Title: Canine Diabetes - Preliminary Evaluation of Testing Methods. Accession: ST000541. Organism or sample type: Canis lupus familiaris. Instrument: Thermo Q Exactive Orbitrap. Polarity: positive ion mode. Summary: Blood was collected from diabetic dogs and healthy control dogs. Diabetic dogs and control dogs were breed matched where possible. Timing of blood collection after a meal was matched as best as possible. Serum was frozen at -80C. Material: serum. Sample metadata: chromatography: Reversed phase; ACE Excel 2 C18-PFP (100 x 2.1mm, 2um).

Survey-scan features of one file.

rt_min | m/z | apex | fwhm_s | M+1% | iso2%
0.68 | 518.740 | 1.2e6 | 2 | - | -
0.68 | 384.763 | 1.2e6 | 2 | - | -
0.68 | 336.833 | 1.1e6 | 2 | - | -
0.68 | 142.900 | 1.1e6 | 2 | - | -
0.68 | 448.756 | 1.1e6 | 2 | - | -
0.68 | 452.750 | 1.1e6 | 2 | - | -
0.68 | 462.779 | 9.6e5 | 2 | - | -
0.68 | 404.820 | 9.3e5 | 2 | - | -
0.68 | 340.781 | 8.9e5 | 2 | - | -
0.68 | 348.813 | 8.9e5 | 2 | - | -
0.68 | 508.712 | 8.7e5 | 2 | - | -
0.68 | 576.699 | 8.3e5 | 1 | - | -
0.68 | 440.724 | 8.1e5 | 2 | - | -
0.68 | 408.768 | 8.0e5 | 2 | - | -
0.68 | 122.924 | 7.4e5 | 2 | - | -
0.68 | 442.721 | 7.3e5 | 2 | - | -
0.68 | 510.708 | 7.2e5 | 2 | - | -
0.68 | 578.696 | 6.0e5 | 2 | - | -
0.68 | 406.771 | 5.9e5 | 2 | - | -
0.68 | 644.686 | 5.4e5 | 2 | - | -
0.68 | 566.670 | 4.9e5 | 2 | - | -
0.68 | 500.680 | 4.9e5 | 2 | - | -
0.68 | 506.714 | 4.7e5 | 2 | - | -
0.68 | 398.740 | 4.6e5 | 2 | - | -
0.68 | 466.727 | 4.6e5 | 2 | - | -
0.68 | 568.667 | 4.3e5 | 2 | - | -
0.68 | 328.801 | 3.5e5 | 1 | - | -
0.68 | 512.705 | 3.5e5 | 2 | - | -
0.68 | 704.642 | 3.4e5 | 2 | - | -
0.68 | 454.747 | 3.2e5 | 2 | - | -
0.68 | 444.718 | 3.1e5 | 2 | - | -
0.68 | 534.714 | 3.0e5 | 1 | - | -
0.68 | 474.759 | 2.9e5 | 2 | - | -
0.68 | 464.730 | 2.8e5 | 1 | - | -
0.68 | 270.843 | 2.7e5 | 2 | - | -
0.68 | 522.734 | 2.6e5 | 2 | - | -
0.68 | 570.663 | 2.6e5 | 2 | - | -
0.68 | 486.785 | 2.5e5 | 2 | - | -
0.68 | 694.612 | 2.4e5 | 1 | - | -
0.68 | 626.626 | 2.4e5 | 2 | - | -
